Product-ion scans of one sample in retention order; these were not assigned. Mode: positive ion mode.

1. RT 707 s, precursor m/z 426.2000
385.1785[100.00] 386.1816[31.40]

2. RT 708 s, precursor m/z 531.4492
90.9768[23.62] 107.9669[5.90] 158.9642[17.59]
175.9537[0.81] 226.9516[14.92] 243.9416[4.01]
250.1776[1.28] 338.9188[0.96] 345.1666[0.87]
498.2261[0.92] 499.4241[7.24] 500.4257[3.04]
531.4492[100.00]

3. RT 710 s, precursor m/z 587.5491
80.9477[0.67] 87.0442[5.11] 90.9767[1.90]
158.9638[0.68] 162.9980[2.02] 216.9231[0.79]
226.9521[0.84] 385.1290[0.69] 385.1786[19.87]
453.1663[5.38] 587.5482[100.00]

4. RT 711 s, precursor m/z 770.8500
90.9767[41.31] 158.9642[51.71] 226.9516[100.00]
227.9552[5.11] 294.9384[5.06] 362.9265[24.49]
430.9146[12.18]

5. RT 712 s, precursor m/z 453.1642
80.9480[2.07] 90.9767[2.34] 301.1402[10.39]
371.1632[5.87] 385.1785[56.45] 386.1815[17.48]
413.2660[100.00]

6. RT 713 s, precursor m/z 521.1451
87.0441[6.94] 91.0575[18.90] 149.0454[9.11]
167.0555[25.59] 168.0566[6.05] 169.0521[6.35]
299.0614[32.45] 300.0620[22.78] 301.0586[43.41]
302.0594[8.72] 346.9741[13.49] 385.1786[100.00]
386.1818[30.03] 453.1653[7.27]

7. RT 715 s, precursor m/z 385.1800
90.9770[2.47] 104.0081[1.97] 107.9672[3.54]
142.8136[1.79] 145.0999[1.62] 147.0137[2.16]
171.0605[2.52] 181.9497[3.12] 301.6752[2.13]
324.3252[2.79] 385.1788[100.00]

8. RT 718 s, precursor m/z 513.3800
145.9458[2.64] 257.2664[4.28] 284.2665[4.88]
473.3237[16.10] 513.3727[100.00]

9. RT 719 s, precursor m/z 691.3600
80.9479[3.11] 90.9765[3.32] 112.9987[2.10]
143.8510[2.09] 158.9642[9.16] 216.9227[11.79]
218.9785[2.29] 219.9969[1.99] 226.9513[14.06]
388.9916[2.11] 452.4668[2.03] 571.4168[13.12]
572.4249[2.83] 691.3656[100.00]

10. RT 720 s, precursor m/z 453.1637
80.9480[3.38] 90.9766[4.68] 371.1621[21.17]
372.1650[5.97] 385.1783[100.00] 386.1817[30.83]
413.2100[11.41] 413.2672[9.01]

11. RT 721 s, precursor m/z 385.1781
80.9480[1.52] 90.9768[3.47] 91.9283[1.67]
95.0859[2.15] 107.9670[1.96] 130.9366[1.55]
181.9500[3.23] 186.8125[1.55] 204.9915[1.79]
267.8635[1.80] 278.8117[1.84] 324.3275[2.43]
357.9454[1.79] 385.1786[100.00]

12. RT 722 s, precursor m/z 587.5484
80.9477[0.62] 81.0312[1.83] 87.0441[9.12]
90.9767[1.11] 158.9640[0.90] 162.9976[0.98]
216.9224[2.05] 226.9525[0.82] 283.2632[0.76]
385.1783[14.71] 453.1665[2.49] 492.7531[0.54]
565.3817[0.78] 587.5487[100.00]

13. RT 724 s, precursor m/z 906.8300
90.9767[24.37] 158.9642[40.28] 226.9517[100.00]
227.9545[3.59] 239.0957[3.85] 294.9390[3.23]
299.0611[3.37] 355.0714[3.50] 362.9270[26.71]
430.9144[24.06] 498.8994[2.08]

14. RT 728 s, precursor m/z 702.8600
87.0443[2.51] 90.9767[36.96] 91.0573[2.17]
158.9642[51.07] 226.9517[100.00] 227.9550[4.39]
294.9383[5.10] 362.9263[21.72] 363.9302[2.28]
430.9141[5.48]

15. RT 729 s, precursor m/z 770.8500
90.9767[32.86] 158.9642[46.85] 226.9516[100.00]
227.9548[4.25] 294.9386[4.54] 362.9265[22.27]
430.9142[10.42]

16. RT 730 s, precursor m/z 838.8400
87.0442[3.69] 90.9767[24.95] 158.9642[42.16]
226.9517[100.00] 227.9548[3.80] 294.9385[4.97]
362.9266[25.63] 430.9138[18.46] 498.9010[2.14]
583.2523[3.26]

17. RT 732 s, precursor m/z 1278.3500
91.0575[95.80] 149.0451[21.78] 167.0552[51.56]
225.0427[57.62] 226.9515[49.68] 239.0949[76.03]
240.0953[22.47] 285.0094[29.17] 299.0611[100.00]
300.0608[42.19] 355.0701[57.67] 357.0663[23.55]
359.0296[46.66] 360.0305[12.27]

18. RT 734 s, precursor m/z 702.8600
90.9767[41.60] 158.9642[47.51] 226.9517[100.00]
227.9553[4.24] 294.9388[4.67] 362.9266[18.14]
430.9138[5.12]

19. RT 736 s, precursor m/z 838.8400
87.0441[4.61] 90.9767[26.00] 158.9642[37.48]
226.9516[100.00] 227.9553[3.99] 294.9382[4.86]
362.9264[25.39] 430.9139[19.69]

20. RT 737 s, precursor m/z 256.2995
80.9478[2.53] 87.9770[0.90] 89.0599[1.07]
90.9764[1.04] 91.9260[0.72] 104.0085[2.17]
120.9871[3.13] 125.9653[0.56] 129.9876[0.98]
136.0153[0.53] 256.2997[100.00]

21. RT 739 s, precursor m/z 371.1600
82.9449[9.55] 90.9770[8.14] 91.0580[5.05]
91.9296[6.82] 107.9668[10.63] 301.9913[6.17]
371.1638[100.00]

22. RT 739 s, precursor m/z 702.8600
87.0443[2.18] 90.9767[36.91] 158.9643[48.07]
226.9518[100.00] 227.9551[3.36] 294.9381[5.08]
362.9265[19.86] 430.9145[3.79]

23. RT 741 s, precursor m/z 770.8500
90.9766[31.93] 158.9641[40.48] 226.9516[100.00]
227.9546[3.93] 294.9383[5.05] 362.9265[25.90]
363.9305[2.15] 430.9139[13.11]

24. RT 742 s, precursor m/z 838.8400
87.0443[5.06] 90.9766[26.93] 158.9642[40.58]
226.9516[100.00] 227.9549[3.22] 294.9370[5.35]
362.9262[29.17] 430.9135[25.54] 498.9032[2.97]

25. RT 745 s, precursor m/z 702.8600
87.0444[2.18] 90.9767[41.06] 158.9642[49.58]
226.9517[100.00] 227.9551[3.87] 294.9387[4.46]
362.9265[20.45] 430.9140[5.28]

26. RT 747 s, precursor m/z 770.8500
90.9767[32.93] 158.9643[46.78] 226.9517[100.00]
227.9548[3.89] 294.9386[4.52] 362.9264[22.71]
430.9135[12.21]

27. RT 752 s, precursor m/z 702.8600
87.0442[2.96] 90.9767[37.18] 158.9642[49.61]
226.9517[100.00] 227.9552[4.25] 294.9376[4.87]
362.9266[20.08] 430.9132[4.42]

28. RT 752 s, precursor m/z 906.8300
90.9766[27.05] 91.0573[5.38] 158.9642[38.53]
167.0549[2.56] 226.9516[100.00] 227.9552[3.45]
239.0952[3.78] 294.9375[3.52] 299.0612[3.30]
355.0700[3.30] 359.0289[3.46] 362.9262[23.51]
430.9134[21.29] 498.9028[4.48]

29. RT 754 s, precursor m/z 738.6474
457.3763[56.49] 458.3796[19.49] 738.6480[100.00]

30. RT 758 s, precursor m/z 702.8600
87.0442[3.25] 90.9767[36.28] 158.9641[47.34]
226.9516[100.00] 227.9548[4.12] 294.9377[5.04]
362.9265[19.51] 430.9138[5.65]

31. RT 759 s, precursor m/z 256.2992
80.9480[4.28] 87.9770[4.13] 90.9765[0.79]
104.0083[4.61] 120.9873[5.58] 129.9878[1.23]
133.0853[1.03] 256.2998[100.00]

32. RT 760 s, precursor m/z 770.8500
90.9767[34.47] 158.9642[45.90] 226.9517[100.00]
227.9549[4.64] 294.9384[4.41] 362.9265[24.33]
430.9135[12.72]

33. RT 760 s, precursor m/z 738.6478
87.0440[3.26] 91.9261[1.11] 158.9644[1.17]
226.9519[1.13] 457.3762[53.91] 458.3786[15.71]
738.6485[100.00]

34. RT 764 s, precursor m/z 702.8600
87.0441[4.53] 90.9767[36.67] 158.9642[48.85]
226.9517[100.00] 227.9551[3.55] 294.9379[5.04]
362.9265[18.75] 430.9138[5.44]

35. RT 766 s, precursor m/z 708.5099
327.0775[9.94] 383.1408[28.05] 384.1443[7.55]
439.2032[53.03] 440.2067[18.98] 495.2658[100.00]
496.2691[37.13] 497.2734[3.38] 551.3287[45.97]
552.3322[20.18] 607.3912[41.55] 608.3948[22.99]
663.4534[32.67] 664.4570[22.29]

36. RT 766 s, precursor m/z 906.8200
90.9767[27.25] 91.0575[8.54] 158.9642[40.99]
167.0550[5.00] 225.0439[4.56] 226.9517[100.00]
239.0956[6.05] 294.9380[5.22] 299.0608[5.64]
355.0708[4.90] 359.0307[6.64] 362.9267[23.82]
430.9140[23.05] 498.9025[4.82]

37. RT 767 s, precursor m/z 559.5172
90.9766[3.98] 91.9272[1.28] 135.0030[3.82]
184.0629[1.04] 202.9887[1.05] 357.1494[1.32]
487.0898[1.00] 519.2607[49.17] 529.0631[1.09]
559.5173[100.00]

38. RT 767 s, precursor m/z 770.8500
90.9766[35.79] 109.0761[5.62] 110.0714[3.38]
158.9641[47.90] 226.9516[100.00] 227.9550[3.86]
294.9389[4.96] 362.9261[24.69] 430.9135[12.08]

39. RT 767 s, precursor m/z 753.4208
87.0443[11.36] 90.9767[2.65] 117.0910[2.31]
685.4362[100.00] 686.4388[60.01]

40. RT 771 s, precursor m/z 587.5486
80.9479[3.06] 87.0441[3.26] 90.9767[3.70]
137.1006[0.84] 158.9644[1.22] 162.9978[3.79]
216.9228[5.05] 226.9527[1.28] 230.9845[0.86]
366.9841[0.87] 463.6903[0.80] 519.2606[26.17]
520.2637[15.05] 587.5488[100.00]

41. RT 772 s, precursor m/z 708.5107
226.9515[7.71] 327.0761[8.11] 383.1410[23.54]
384.1450[8.02] 439.2034[58.54] 440.2063[15.49]
495.2655[100.00] 496.2686[36.79] 551.3283[53.71]
552.3313[22.81] 607.3906[50.54] 608.3946[28.83]
663.4531[34.38] 664.4577[25.44]

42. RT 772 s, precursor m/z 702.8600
87.0442[6.81] 90.9767[37.70] 158.9642[46.73]
226.9517[100.00] 227.9553[4.58] 294.9385[5.79]
362.9264[19.46] 430.9141[5.85]

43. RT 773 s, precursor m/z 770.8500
90.9767[33.35] 158.9642[45.00] 226.9517[100.00]
227.9552[4.77] 294.9377[5.27] 362.9264[23.94]
363.9312[2.37] 430.9139[12.65]

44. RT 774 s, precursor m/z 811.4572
87.0442[12.57] 90.9767[2.52] 91.9252[2.53]
226.9524[3.15] 270.9857[12.66] 273.1815[3.53]
313.2725[2.95] 329.0274[17.25] 330.0306[2.48]
555.2206[28.59] 556.2244[7.93] 583.2526[26.37]
584.2565[10.80] 811.4616[100.00]

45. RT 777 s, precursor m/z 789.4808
87.0441[4.88] 90.9767[9.20] 122.8331[2.75]
154.0770[2.81] 158.9642[10.45] 226.9516[23.84]
325.2347[5.10] 353.2661[5.02] 551.2484[3.41]
563.4638[100.00] 564.4682[52.83] 700.3937[2.92]
787.7377[2.80] 789.4739[12.84]

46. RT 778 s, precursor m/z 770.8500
90.9767[33.76] 158.9643[44.82] 226.9518[100.00]
227.9553[3.36] 294.9387[4.99] 362.9267[22.22]
430.9136[12.61]

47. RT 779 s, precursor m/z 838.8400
87.0441[2.52] 90.9767[28.52] 158.9641[42.24]
226.9517[100.00] 227.9557[3.85] 294.9381[4.80]
362.9266[25.95] 430.9137[25.10] 498.9037[2.15]

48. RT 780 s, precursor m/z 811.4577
87.0442[21.42] 90.9768[7.86] 158.9643[3.34]
198.9643[3.21] 226.9510[3.44] 270.9852[16.17]
273.1812[2.66] 329.0274[24.26] 555.2216[33.06]
556.2237[2.94] 583.2524[33.37] 584.2538[12.15]
605.7242[2.56] 811.4600[100.00]

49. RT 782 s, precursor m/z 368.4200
80.9480[5.35] 87.9771[2.66] 90.9767[19.64]
96.9217[2.61] 102.9501[1.10] 104.0082[6.30]
107.9666[5.27] 136.9931[1.07] 147.0143[6.34]
158.9644[5.19] 233.0253[2.28] 245.7874[0.99]
324.3261[45.58] 368.4253[100.00]

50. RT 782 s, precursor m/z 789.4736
90.9767[14.38] 91.9264[4.41] 107.9667[3.14]
158.9643[14.67] 226.9515[20.40] 243.9424[3.63]
325.2348[13.28] 353.2652[4.64] 361.7578[2.95]
551.2493[2.72] 563.4647[100.00] 564.4673[50.20]
756.4939[4.00] 789.4686[4.55]

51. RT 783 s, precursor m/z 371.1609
80.9478[4.09] 82.9450[59.47] 90.1054[2.25]
90.9767[43.16] 107.9669[69.43] 158.9641[13.07]
161.9968[2.41] 164.8040[2.27] 174.9332[2.29]
218.9184[7.31] 286.9880[2.82] 371.1627[100.00]

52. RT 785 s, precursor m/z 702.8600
90.9767[34.52] 158.9642[36.74] 220.9346[3.17]
226.9517[100.00] 227.9554[3.09] 288.9211[3.81]
294.9382[6.42] 350.8930[4.10] 362.9266[23.27]
418.8802[2.26] 430.9150[5.77]

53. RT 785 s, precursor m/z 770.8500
90.9767[44.04] 158.9643[38.96] 220.9350[16.22]
226.9517[100.00] 227.9542[2.80] 282.9049[9.19]
288.9219[21.20] 294.9372[6.14] 350.8930[18.49]
351.8967[2.20] 362.9270[33.23] 418.8802[16.89]
430.9132[17.10] 486.8669[2.71]

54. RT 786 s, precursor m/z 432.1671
84.9598[16.06] 90.9765[6.20] 214.9178[13.32]
232.9282[100.00] 250.9386[65.43] 268.0620[31.86]
293.0555[13.60] 309.0877[12.19] 320.9020[16.97]
338.9126[7.34] 350.8965[6.36] 368.9035[19.69]
391.1415[18.48] 432.1679[35.96]

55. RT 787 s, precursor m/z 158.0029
78.9972[14.47] 97.0076[38.89] 106.9919[54.20]
125.0024[100.00] 128.9505[2.22] 148.0184[2.64]

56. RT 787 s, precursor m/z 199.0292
78.9971[5.10] 97.0075[16.99] 106.9918[48.14]
125.0024[100.00] 128.9505[8.06] 130.0077[2.41]
135.9452[2.88] 146.9611[5.91] 148.0183[3.83]
158.0028[46.46] 158.9613[2.66] 159.0063[2.69]
176.0132[26.64]

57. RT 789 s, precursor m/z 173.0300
97.0076[2.60] 99.0032[12.96] 104.0084[2.19]
122.0191[65.97] 132.0034[21.83] 145.0352[2.01]
150.0141[100.00] 151.0177[4.57] 173.0300[3.80]

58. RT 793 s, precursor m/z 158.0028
78.9971[14.76] 97.0075[39.06] 106.9918[55.71]
125.0024[100.00] 128.9505[5.88] 135.9452[2.99]
146.9611[2.79] 148.0183[2.39] 158.0028[2.03]

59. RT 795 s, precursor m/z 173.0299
97.0076[2.45] 99.0032[12.13] 104.0085[2.10]
122.0192[63.96] 132.0035[20.36] 150.0141[100.00]
151.0179[4.37] 173.0301[3.13]

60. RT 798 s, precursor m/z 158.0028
78.9972[12.70] 97.0076[39.38] 106.9919[53.27]
125.0024[100.00] 128.9505[8.64] 135.9452[4.27]
146.9611[4.45] 148.0184[2.12] 153.9557[2.71]
158.0028[2.14]

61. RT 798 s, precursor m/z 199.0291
78.9971[4.27] 88.9684[4.86] 97.0076[15.71]
106.9919[46.78] 125.0024[100.00] 125.9608[4.03]
128.9506[31.54] 135.9453[11.00] 146.9612[22.41]
153.9559[7.84] 158.0028[48.34] 158.9612[10.97]
176.0133[27.95] 176.9720[3.76]

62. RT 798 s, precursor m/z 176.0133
78.9972[5.64] 97.0076[24.11] 106.9919[42.29]
125.0025[100.00] 128.9507[11.11] 130.0078[2.35]
135.9453[5.11] 146.9612[8.15] 148.0184[6.60]
149.0233[3.07] 153.9558[3.60] 158.0029[23.62]
166.0291[4.83] 176.0133[14.94]

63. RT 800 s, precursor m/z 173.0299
97.0076[2.59] 99.0032[11.71] 104.0084[2.00]
122.0192[63.57] 132.0035[20.48] 148.9771[2.20]
150.0141[100.00] 151.0178[4.80] 173.0300[2.54]

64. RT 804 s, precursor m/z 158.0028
78.9972[11.62] 90.9476[2.25] 97.0076[39.77]
106.9919[49.93] 125.0024[100.00] 125.9608[2.27]
128.9505[11.04] 135.9452[5.26] 146.9612[6.48]
148.0184[2.15] 153.9558[3.71]

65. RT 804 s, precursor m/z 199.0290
78.9971[4.11] 88.9685[7.12] 97.0076[15.60]
106.9919[45.12] 125.0025[100.00] 125.9609[5.17]
128.9506[42.72] 135.9453[15.54] 146.9612[31.93]
153.9559[11.35] 158.0029[49.44] 158.9612[16.25]
176.0133[31.08] 176.9716[5.37]

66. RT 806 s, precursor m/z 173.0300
97.0077[2.60] 99.0033[11.51] 122.0192[61.72]
132.0036[19.96] 148.9771[3.22] 149.9788[2.44]
150.0142[100.00] 151.0180[4.68] 173.0301[2.26]

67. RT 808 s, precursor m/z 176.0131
78.9972[4.86] 88.9685[2.45] 97.0076[22.81]
106.9919[41.67] 125.0025[100.00] 125.9609[2.39]
128.9507[15.75] 135.9453[7.37] 146.9613[11.90]
148.0184[4.57] 149.0233[3.21] 153.9559[5.61]
158.0029[21.94] 176.0134[14.36]

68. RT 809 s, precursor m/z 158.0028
78.9972[11.38] 90.9477[2.65] 97.0076[40.94]
106.9919[47.85] 125.0024[100.00] 125.9608[2.57]
128.9505[11.96] 135.9452[5.94] 146.9612[7.92]
148.0183[2.03] 153.9558[4.35] 158.0028[2.02]

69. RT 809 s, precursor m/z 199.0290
88.9685[8.43] 97.0076[15.21] 106.9919[45.12]
107.9504[4.50] 125.0025[100.00] 125.9610[6.18]
128.9507[49.66] 135.9453[17.70] 146.9613[36.60]
153.9559[13.04] 158.0029[46.85] 158.9612[17.26]
176.0134[30.10] 176.9807[9.85]

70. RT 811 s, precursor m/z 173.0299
97.0075[2.08] 99.0032[11.13] 104.0085[2.10]
122.0192[58.79] 132.0035[20.07] 148.9771[2.68]
149.9810[2.55] 150.0141[100.00] 151.0179[3.98]
173.0299[2.09]

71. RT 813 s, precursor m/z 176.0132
78.9972[4.79] 88.9685[2.93] 97.0076[23.25]
106.9919[40.48] 125.0025[100.00] 125.9609[2.84]
128.9507[15.69] 135.9453[7.12] 146.9613[12.18]
148.0185[4.22] 149.0234[3.25] 153.9559[5.30]
158.0029[23.54] 176.0133[14.42]

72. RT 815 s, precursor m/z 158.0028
78.9972[11.03] 90.9477[2.37] 97.0076[39.11]
106.9919[46.17] 125.0024[100.00] 125.9609[2.15]
128.9506[11.15] 135.9452[5.51] 146.9612[6.94]
153.9558[4.04]

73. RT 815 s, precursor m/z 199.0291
88.9685[8.23] 97.0076[15.66] 106.9919[44.43]
107.9504[4.53] 125.0025[100.00] 125.9609[6.51]
128.9507[47.78] 135.9453[16.67] 146.9613[34.67]
153.9559[12.23] 158.0029[48.68] 158.9611[18.27]
176.0133[30.22] 176.9826[19.26]

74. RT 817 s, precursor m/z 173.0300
97.0076[2.91] 99.0033[10.97] 122.0192[60.50]
132.0036[19.36] 148.9769[2.74] 149.9810[2.63]
150.0142[100.00] 151.0180[4.44] 173.0302[2.04]

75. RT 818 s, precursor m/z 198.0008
78.9972[3.99] 97.0076[12.96] 106.9919[43.46]
125.0025[100.00] 148.0184[2.33] 156.9748[4.84]
158.0029[53.61] 174.9849[74.66] 175.9843[4.73]
176.0133[32.37] 179.9902[2.77] 188.9727[2.08]
198.0008[24.83]

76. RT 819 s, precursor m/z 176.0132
78.9972[4.83] 88.9685[2.39] 97.0076[23.79]
106.9919[41.48] 125.0025[100.00] 125.9610[2.66]
128.9507[14.84] 135.9453[6.60] 146.9613[11.94]
148.0184[3.89] 149.0235[3.22] 153.9559[5.61]
158.0029[22.31] 176.0134[14.62]

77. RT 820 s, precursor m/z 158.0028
78.9972[10.79] 90.9477[2.21] 97.0076[40.77]
106.9919[46.02] 125.0024[100.00] 125.9609[2.23]
128.9505[10.03] 135.9452[5.37] 146.9612[7.20]
148.0183[2.09] 153.9558[3.85]

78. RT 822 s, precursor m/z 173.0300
97.0076[2.80] 99.0033[10.96] 122.0192[58.74]
132.0035[19.09] 148.9771[2.91] 149.9792[2.28]
150.0142[100.00] 151.0181[4.40]

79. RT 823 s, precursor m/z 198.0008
78.9972[3.57] 97.0076[13.75] 106.9919[44.29]
125.0025[97.12] 148.0185[2.02] 156.9746[6.79]
158.0029[48.97] 174.9849[100.00] 175.9843[6.33]
176.0132[31.40] 179.9901[3.72] 188.9731[2.44]
198.0007[34.81]

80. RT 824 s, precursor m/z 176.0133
78.9972[4.81] 88.9685[2.54] 97.0076[22.41]
106.9919[40.94] 125.0025[100.00] 125.9609[2.72]
128.9507[14.42] 135.9453[6.98] 146.9613[11.66]
148.0185[3.88] 149.0234[3.26] 153.9559[5.22]
158.0029[22.77] 176.0134[14.34]

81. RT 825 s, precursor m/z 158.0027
78.9972[10.09] 90.9477[2.15] 97.0076[39.06]
106.9919[44.75] 125.0024[100.00] 125.9608[2.38]
128.9505[10.46] 135.9452[5.07] 146.9612[7.12]
148.0184[2.08] 153.9558[3.90]

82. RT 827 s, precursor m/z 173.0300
97.0075[2.96] 99.0033[11.12] 122.0192[58.35]
132.0036[20.30] 148.9772[3.17] 149.9807[2.59]
150.0142[100.00] 151.0179[4.50]

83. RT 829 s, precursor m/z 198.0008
78.9971[2.84] 97.0076[10.61] 106.9919[31.25]
125.0025[71.44] 156.9747[6.42] 158.0029[35.94]
174.9849[100.00] 175.9841[6.54] 176.0131[21.84]
179.9901[4.13] 188.9729[2.15] 198.0007[35.84]

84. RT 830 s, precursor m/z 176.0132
78.9972[4.61] 88.9685[2.74] 97.0076[22.33]
106.9919[40.70] 125.0025[100.00] 125.9610[2.71]
128.9506[16.11] 135.9453[7.30] 146.9612[12.61]
148.0185[3.49] 149.0234[2.88] 153.9559[5.80]
158.0029[23.45] 176.0133[15.54]

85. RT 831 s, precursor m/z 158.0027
78.9972[10.58] 90.9476[2.42] 97.0076[40.80]
106.9919[45.85] 125.0024[100.00] 125.9608[2.35]
128.9505[10.51] 135.9452[5.40] 146.9612[7.46]
153.9558[4.06]

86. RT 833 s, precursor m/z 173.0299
97.0076[2.43] 99.0032[10.05] 122.0192[56.35]
132.0036[18.90] 148.9770[2.51] 149.9811[2.06]
150.0142[100.00] 151.0183[3.89] 173.0299[2.04]

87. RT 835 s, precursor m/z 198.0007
78.9971[2.10] 97.0076[8.25] 106.9920[26.15]
125.0025[56.59] 156.9745[6.49] 158.0029[28.71]
174.9850[100.00] 175.9842[6.54] 176.0132[18.02]
179.9904[3.88] 188.9730[2.16] 198.0008[37.16]

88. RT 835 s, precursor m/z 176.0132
78.9972[4.78] 88.9685[2.46] 97.0076[23.56]
106.9919[41.87] 125.0025[100.00] 125.9609[2.88]
128.9507[15.50] 135.9453[7.45] 146.9613[12.54]
148.0185[3.46] 149.0234[2.80] 153.9559[5.93]
158.0029[23.66] 176.0133[16.47]

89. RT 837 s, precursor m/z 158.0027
78.9972[9.99] 90.9477[2.27] 97.0076[38.75]
106.9919[43.75] 125.0024[100.00] 125.9608[2.29]
128.9506[10.02] 135.9453[5.10] 146.9612[7.05]
153.9559[3.88]

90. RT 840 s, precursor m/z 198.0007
97.0076[7.09] 106.9920[20.96] 125.0025[45.95]
156.9746[7.09] 158.0029[24.12] 174.9849[100.00]
175.9841[6.06] 176.0132[14.65] 179.9903[4.04]
198.0008[36.52]

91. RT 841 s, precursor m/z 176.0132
78.9972[4.90] 88.9685[2.85] 97.0076[22.58]
106.9919[41.33] 125.0025[100.00] 128.9507[16.43]
135.9453[7.42] 146.9613[12.37] 148.0185[3.35]
149.0233[3.07] 153.9558[5.85] 158.0029[23.91]
158.9612[2.46] 176.0133[15.25]

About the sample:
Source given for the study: environmental samples
Mass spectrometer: Q Exactive
Study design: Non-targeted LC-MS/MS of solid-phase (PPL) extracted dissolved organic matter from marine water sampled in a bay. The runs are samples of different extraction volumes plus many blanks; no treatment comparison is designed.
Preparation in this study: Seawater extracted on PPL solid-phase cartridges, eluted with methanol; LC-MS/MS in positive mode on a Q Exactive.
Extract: PPL solid-phase extraction
Material: seawater dissolved organic matter
Method: positive mode
Title: Marine DOM Hawaii K-Bay Survey
Keywords: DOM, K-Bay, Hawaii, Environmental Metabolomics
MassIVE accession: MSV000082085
